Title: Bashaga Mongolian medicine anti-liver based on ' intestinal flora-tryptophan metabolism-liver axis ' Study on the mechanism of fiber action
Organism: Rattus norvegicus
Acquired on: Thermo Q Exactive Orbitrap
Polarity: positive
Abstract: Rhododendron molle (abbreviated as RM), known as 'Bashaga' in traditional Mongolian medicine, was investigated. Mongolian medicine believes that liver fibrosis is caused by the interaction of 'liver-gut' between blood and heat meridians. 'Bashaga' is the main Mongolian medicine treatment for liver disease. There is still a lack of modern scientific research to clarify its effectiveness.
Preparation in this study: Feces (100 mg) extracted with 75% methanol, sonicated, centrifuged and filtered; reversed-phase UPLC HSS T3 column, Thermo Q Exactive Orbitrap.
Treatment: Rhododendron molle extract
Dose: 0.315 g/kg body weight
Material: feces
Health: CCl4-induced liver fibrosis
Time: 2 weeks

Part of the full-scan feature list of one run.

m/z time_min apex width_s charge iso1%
382.0430 1.51 1.1e6 6 - -
205.1183 1.51 1.1e6 13 - -
260.1969 1.51 1.0e6 6 - -
198.0973 1.51 1.0e6 11 - -
149.9404 1.51 8.9e5 8 - -
303.1551 1.51 8.0e5 8 - -
180.0867 1.51 7.8e5 15 - -
258.1099 1.51 7.7e5 8 - -
145.0495 1.51 7.5e5 13 - -
247.9852 1.51 7.3e5 8 - -
333.1654 1.51 7.2e5 8 - -
279.0000 1.51 7.2e5 8 - -
272.9634 1.51 6.8e5 6 - -
220.9743 1.51 6.7e5 11 - -
415.0532 1.51 6.7e5 6 - -
249.0455 1.51 6.7e5 8 - -
305.1244 1.51 6.6e5 13 - -
192.1230 1.51 6.5e5 11 - -
204.0978 1.51 6.5e5 13 - -
200.1758 1.51 5.9e5 8 - -
208.0304 1.51 5.7e5 8 - -
262.9848 1.51 5.3e5 19 - -
194.1024 1.51 5.3e5 11 - -
233.9821 1.51 5.2e5 6 - -
247.1652 1.51 4.9e5 6 - -
381.0791 1.51 4.9e5 8 - -
236.1129 1.51 4.4e5 15 - -
224.1129 1.51 4.4e5 11 - -
132.0657 1.51 4.4e5 23 - -
262.1396 1.51 4.4e5 8 - -
239.1391 1.51 4.3e5 6 - -
151.0867 1.51 4.3e5 13 - -
196.1082 1.51 4.3e5 8 - -
222.1345 1.51 4.2e5 11 - -
275.9929 1.51 4.2e5 11 - -
364.1713 1.51 4.1e5 15 - -
218.1023 1.51 4.0e5 28 - -
163.0601 1.51 3.7e5 32 - -
261.1445 1.51 3.7e5 11 - -
124.0760 1.51 3.5e5 17 - -
215.9717 1.51 3.4e5 8 - -
302.1345 1.51 3.4e5 28 - -
133.9270 1.51 3.3e5 8 - -
340.1602 1.51 3.3e5 11 - -
207.0976 1.51 3.1e5 11 - -
315.1550 1.51 3.0e5 9 - -
383.1231 1.51 2.9e5 15 - -
308.1340 1.51 2.8e5 19 - -
217.1546 1.51 2.8e5 13 - -
131.0340 1.51 2.7e5 11 - -
252.1342 1.51 2.6e5 9 - -
297.9854 1.51 2.6e5 6 - -
269.1243 1.51 2.4e5 9 - -
285.1556 1.51 2.3e5 9 - -
229.9876 1.51 2.3e5 8 - -
254.1135 1.51 2.3e5 6 - -
149.0578 1.51 2.2e5 13 - -
244.1292 1.51 2.2e5 13 - -
167.0815 1.51 2.0e5 13 - -
259.1651 1.51 1.9e5 11 - -
113.0713 1.54 2.3e6 11 - -
234.9899 1.54 1.7e6 13 - -
164.0919 1.54 1.2e6 13 - -
275.1600 1.54 6.6e5 15 - -
253.0003 1.54 6.6e5 13 - -
208.1179 1.54 6.5e5 15 - -
294.0031 1.54 5.2e5 11 - -
286.1395 1.54 5.1e5 19 - -
127.0392 1.54 4.8e5 25 - -
198.9689 1.54 4.7e5 17 - -
316.1028 1.54 4.1e5 8 - -
216.9794 1.54 3.8e5 25 - -
199.0251 1.54 3.6e5 8 - -
230.1018 1.54 3.0e5 15 - -
234.1083 1.54 2.5e5 15 - -
298.0965 1.54 2.3e5 13 - -
238.1285 1.54 2.3e5 11 - -
172.9736 1.54 2.3e5 11 - -
314.1345 1.54 2.2e5 25 - -
188.0666 1.54 2.0e5 11 - -
158.0926 1.54 2.0e5 15 - -
224.6000 1.54 2.0e5 11 - -
230.0772 1.54 1.9e5 9 - -
134.0813 1.58 8.7e5 15 - -
130.0612 1.58 8.5e5 9 - -
166.0533 1.58 8.0e5 11 - -
173.0921 1.58 6.7e5 23 - -
206.1387 1.58 5.8e5 13 - -
146.0813 1.58 5.0e5 23 - -
177.1001 1.58 2.6e5 9 - -
276.1917 1.58 2.2e5 15 - -
145.0972 1.58 1.9e5 15 - -
178.0198 1.61 2.4e6 11 - -
246.1812 1.61 2.1e6 19 - -
222.9899 1.61 1.9e6 11 - -
355.0320 1.61 1.9e6 11 - -
173.0421 1.61 1.7e6 13 - -
263.9928 1.61 1.4e6 11 - -
133.0595 1.61 1.2e6 8 - -
204.9794 1.61 1.2e6 13 - -
174.0220 1.61 1.1e6 8 - -
193.0251 1.61 1.0e6 9 - -
240.9560 1.61 8.7e5 11 - -
174.0762 1.61 8.2e5 19 - -
176.1281 1.61 7.2e5 13 - -
133.0497 1.61 7.2e5 11 - -
385.0425 1.61 7.0e5 11 - -
177.0871 1.61 6.9e5 11 - -
325.0215 1.61 6.7e5 11 - -
150.1125 1.61 6.3e5 11 - -
202.1914 1.61 5.6e5 11 - -
267.1077 1.61 5.5e5 8 - -
158.0812 1.61 5.5e5 19 - -
219.0350 1.61 5.4e5 11 - -
270.1006 1.61 5.3e5 8 - -
157.0972 1.61 5.3e5 15 - -
170.0336 1.61 4.7e5 11 - -
233.1607 1.61 4.3e5 8 - -
191.1026 1.61 4.0e5 25 - -
182.0483 1.61 3.6e5 9 - -
185.0390 1.61 3.3e5 9 - -
150.0765 1.61 3.2e5 23 - -
421.0191 1.61 3.2e5 11 - -
190.9638 1.61 3.1e5 15 - -
191.1391 1.61 2.9e5 24 - -
302.9562 1.61 2.9e5 8 - -
242.9531 1.61 2.8e5 11 - -
192.0868 1.61 2.7e5 25 - -
249.9878 1.61 2.6e5 8 - -
282.1186 1.61 2.2e5 17 - -
287.0091 1.61 2.1e5 8 - -
358.1605 1.61 1.9e5 17 - -
186.9688 1.65 2.3e6 13 - -
164.9845 1.65 1.9e6 8 - -
178.1073 1.65 1.5e6 8 - -
206.9950 1.65 1.4e6 6 - -
132.9584 1.65 1.2e6 17 - -
248.9895 1.65 9.4e5 13 - -
144.9584 1.65 8.7e5 15 - -
291.1371 1.65 8.4e5 8 - -
115.0393 1.65 5.7e5 13 - -
235.0124 1.65 5.1e5 15 - -
118.1229 1.65 4.7e5 17 - -
248.1241 1.65 4.6e5 13 - -
243.1451 1.65 4.6e5 13 - -
277.0004 1.65 4.4e5 19 - -
254.9806 1.65 4.3e5 17 - -
297.1443 1.65 4.1e5 6 - -
189.0870 1.65 3.3e5 21 - -
146.9740 1.65 3.3e5 11 - -
203.9716 1.65 3.2e5 13 - -
191.0662 1.65 3.1e5 11 - -
294.9747 1.65 2.9e5 13 - -
188.0005 1.65 2.8e5 19 - -
156.9585 1.65 2.8e5 11 - -
160.9531 1.65 2.5e5 23 - -
129.0660 1.65 2.5e5 15 - -
116.9645 1.65 2.5e5 15 - -
252.1079 1.65 2.4e5 28 - -
307.1133 1.65 2.2e5 8 - -
128.9635 1.65 1.9e5 11 - -
310.1131 1.68 2.4e6 8 - -
157.0608 1.68 1.9e6 11 - -
292.1025 1.68 1.8e6 11 - -
126.0551 1.68 1.6e6 8 - -
232.9743 1.68 1.5e6 15 - -
221.1131 1.68 9.8e5 8 - -
104.0711 1.68 9.3e5 13 - -
246.0059 1.68 8.1e5 13 - -
405.0589 1.68 7.5e5 6 - -
444.1739 1.68 7.3e5 8 - -
132.0770 1.68 6.1e5 11 - -
443.0484 1.68 6.1e5 15 - -
260.0530 1.68 5.9e5 15 - -
235.0923 1.68 4.8e5 15 - -
365.1052 1.68 4.8e5 13 - -
168.0867 1.68 4.6e5 15 - -
292.9952 1.68 4.5e5 13 - -
500.1291 1.68 4.4e5 8 - -
227.9954 1.68 4.0e5 15 - -
262.1034 1.68 4.0e5 13 - -
167.9743 1.68 4.0e5 23 - -
184.9533 1.68 3.3e5 19 - -
402.1615 1.68 3.2e5 17 - -
456.0799 1.68 3.1e5 8 - -
202.9637 1.68 3.1e5 15 - -
311.9931 1.68 2.9e5 17 - -
185.9848 1.68 2.7e5 21 - -
119.0899 1.68 2.5e5 23 - -
256.0813 1.68 2.4e5 8 - -
121.0287 1.68 2.1e5 28 - -
322.0218 1.72 2.4e6 15 - -
144.0656 1.72 2.2e6 13 - -
276.0164 1.72 1.8e6 15 - -
215.9953 1.72 1.6e6 11 - -
155.9746 1.72 1.6e6 82 - -
306.0269 1.72 7.8e5 11 - -
426.0689 1.72 5.1e5 6 - -
294.0268 1.72 4.7e5 8 - -
182.0561 1.72 4.7e5 11 - -
